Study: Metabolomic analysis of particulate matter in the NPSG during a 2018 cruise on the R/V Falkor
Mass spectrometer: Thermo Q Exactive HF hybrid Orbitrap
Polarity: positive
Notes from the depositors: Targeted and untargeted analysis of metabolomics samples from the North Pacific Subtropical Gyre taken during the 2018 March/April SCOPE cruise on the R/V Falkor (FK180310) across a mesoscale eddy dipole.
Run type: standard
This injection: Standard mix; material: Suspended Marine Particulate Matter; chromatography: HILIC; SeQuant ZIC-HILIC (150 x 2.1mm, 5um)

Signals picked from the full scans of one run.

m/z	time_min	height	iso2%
147.113	10.49	3.4e4	-
95.049	10.51	7.6e4	-
207.102	10.51	3.9e4	-
130.098	10.51	3.9e4	-
137.132	10.51	3.8e4	-
140.067	10.51	3.5e4	-
137.071	10.51	3.2e4	-
408.223	10.51	3.2e4	-
83.018	10.52	1.0e5	-
98.978	10.52	5.6e4	-
239.164	10.52	5.0e4	-
212.074	10.52	4.9e4	-
217.006	10.52	4.2e4	-
354.978	10.52	4.0e4	-
346.222	10.52	3.8e4	-
280.176	10.52	3.3e4	-
202.108	10.54	4.2e4	-
108.081	10.54	4.1e4	-
83.050	10.55	4.3e4	-
269.175	10.55	4.1e4	-
144.102	10.55	3.8e4	-
153.074	10.55	3.7e4	-
251.128	10.55	3.5e4	-
151.098	10.55	3.4e4	-
126.035	10.57	6.8e4	-
188.092	10.57	5.5e4	-
105.954	10.57	5.4e4	-
137.056	10.57	5.1e4	-
153.127	10.57	4.2e4	-
120.033	10.57	4.0e4	-
84.056	10.57	3.8e4	-
294.155	10.57	3.7e4	-
90.526	10.58	5.1e4	-
228.232	10.58	3.9e4	-
227.273	10.58	3.9e4	-
374.217	10.58	3.8e4	-
299.149	10.58	3.8e4	-
143.107	10.58	3.6e4	-
123.965	10.58	3.6e4	-
138.066	10.58	3.5e4	-
115.095	10.58	3.5e4	-
139.087	10.60	3.8e4	-
210.113	10.61	3.8e4	-
253.180	10.61	3.7e4	-
341.196	10.61	3.6e4	-
183.161	10.61	3.5e4	-
249.185	10.61	3.4e4	-
184.105	10.61	3.2e4	-
142.048	10.63	4.2e4	-
99.092	10.63	3.6e4	-
139.050	10.63	3.4e4	-
83.086	10.64	4.2e4	-
499.952	10.64	4.2e4	-
259.118	10.64	3.9e4	-
500.949	10.64	3.8e4	-
154.123	10.64	3.8e4	-
542.940	10.64	3.7e4	-
207.138	10.64	3.6e4	-
148.097	10.64	3.5e4	-
398.968	10.66	5.9e4	-
206.103	10.66	5.5e4	-
408.223	10.66	4.7e4	-
260.062	10.66	4.3e4	-
406.244	10.66	3.5e4	-
147.984	10.67	5.3e4	-
165.128	10.67	4.6e4	-
156.991	10.67	3.3e4	-
290.269	10.69	5.5e4	-
340.348	10.69	2.8e4	-
123.965	10.70	3.8e4	-
123.112	10.72	4.4e4	-
73.065	10.72	3.3e4	-
222.149	10.73	4.2e4	-
277.199	10.73	3.9e4	-
316.176	10.73	3.7e4	-
137.984	10.73	3.6e4	-
207.102	10.73	3.4e4	-
203.115	10.75	9.0e4	-
114.103	10.75	4.2e4	-
328.978	10.75	3.8e4	-
63.058	10.75	3.2e4	-
353.981	10.76	4.8e4	-
313.044	10.76	4.0e4	-
117.103	10.76	4.0e4	-
171.061	10.78	5.2e4	-
173.117	10.78	3.3e4	-
202.108	10.79	3.6e4	-
97.040	10.79	3.5e4	-
437.997	10.81	8.9e4	-
72.045	10.81	6.3e4	-
150.027	10.81	4.8e4	-
261.134	10.81	4.6e4	-
273.133	10.81	4.4e4	-
239.164	10.81	4.2e4	-
195.974	10.81	4.0e4	-
163.133	10.81	3.9e4	-
647.884	10.81	3.6e4	-
366.212	10.81	3.3e4	-
340.036	10.82	1.1e5	-
232.984	10.82	6.9e4	-
542.940	10.82	5.1e4	-
302.160	10.82	4.7e4	-
438.998	10.82	4.4e4	-
126.078	10.82	3.8e4	-
346.223	10.82	3.6e4	-
140.107	10.84	4.3e4	-
269.175	10.84	4.3e4	-
227.091	10.84	4.2e4	-
350.181	10.84	4.1e4	-
156.991	10.85	3.7e4	-
232.191	10.85	3.5e4	-
228.069	10.87	3.9e4	-
85.029	10.87	3.0e4	-
152.047	10.88	4.0e4	-
341.196	10.88	3.9e4	-
142.123	10.88	3.9e4	-
183.032	10.90	6.5e4	-
172.133	10.90	4.5e4	-
216.123	10.90	4.3e4	-
228.232	10.90	3.1e4	-
420.259	10.90	3.0e4	-
648.886	10.90	3.0e4	-
95.050	10.91	8.4e4	-
204.087	10.91	7.8e4	-
96.958	10.91	4.1e4	-
439.995	10.91	4.1e4	-
156.983	10.94	1.1e5	-
197.995	10.94	7.0e4	-
187.144	10.94	4.5e4	-
127.112	10.94	4.3e4	-
499.952	10.94	4.2e4	-
212.074	10.94	3.7e4	-
279.001	10.96	5.5e4	-
502.915	10.96	4.8e4	-
146.129	10.96	4.6e4	-
84.056	10.96	4.3e4	-
140.067	10.96	4.2e4	-
107.050	10.96	4.2e4	-
172.116	10.96	4.1e4	-
202.108	10.96	3.9e4	-
151.123	10.96	3.7e4	-
503.912	10.97	5.1e4	-
294.191	10.97	3.4e4	-
130.098	11.00	5.5e4	-
222.170	11.00	3.5e4	-
103.051	11.02	5.0e4	-
183.032	11.02	4.5e4	-
262.129	11.02	3.5e4	-
104.908	11.02	3.2e4	-
280.176	11.02	3.0e4	-
138.103	11.02	3.0e4	-
216.005	11.03	1.2e5	-
501.914	11.03	7.7e4	-
122.689	11.03	5.6e4	-
106.038	11.03	4.8e4	-
122.969	11.03	4.8e4	-
277.199	11.03	3.9e4	-
185.154	11.03	3.4e4	-
152.107	11.05	4.4e4	-
306.155	11.05	3.8e4	-
364.197	11.05	3.8e4	-
290.269	11.05	3.5e4	-
181.109	11.06	5.5e4	-
98.069	11.06	4.5e4	-
366.212	11.06	3.6e4	-
123.112	11.08	4.6e4	-
156.991	11.09	3.6e4	-
149.133	11.09	3.3e4	-
90.526	11.11	5.3e4	-
171.959	11.11	5.0e4	-
179.143	11.11	4.8e4	-
202.180	11.11	4.5e4	-
73.065	11.11	4.5e4	-
294.191	11.11	4.4e4	-
415.982	11.11	4.3e4	-
212.074	11.11	4.2e4	-
191.107	11.11	3.7e4	-
163.133	11.11	3.5e4	-
499.952	11.11	3.5e4	-
140.067	11.11	3.3e4	-
156.077	11.13	9.2e4	-
278.212	11.13	4.2e4	-
564.038	11.13	4.1e4	-
114.055	11.13	3.9e4	-
112.084	11.13	3.8e4	-
382.244	11.13	3.6e4	-
290.110	11.14	8.5e4	-
210.087	11.14	8.1e4	-
116.118	11.14	7.9e4	-
542.069	11.14	4.7e4	-
223.104	11.14	4.5e4	-
352.197	11.14	4.5e4	-
210.113	11.14	4.1e4	-
213.160	11.14	4.0e4	-
142.086	11.14	3.6e4	-
261.134	11.14	3.5e4	-
149.082	11.14	3.2e4	-
199.006	11.16	1.1e5	-
686.086	11.16	6.7e4	-
96.958	11.17	3.8e4	-
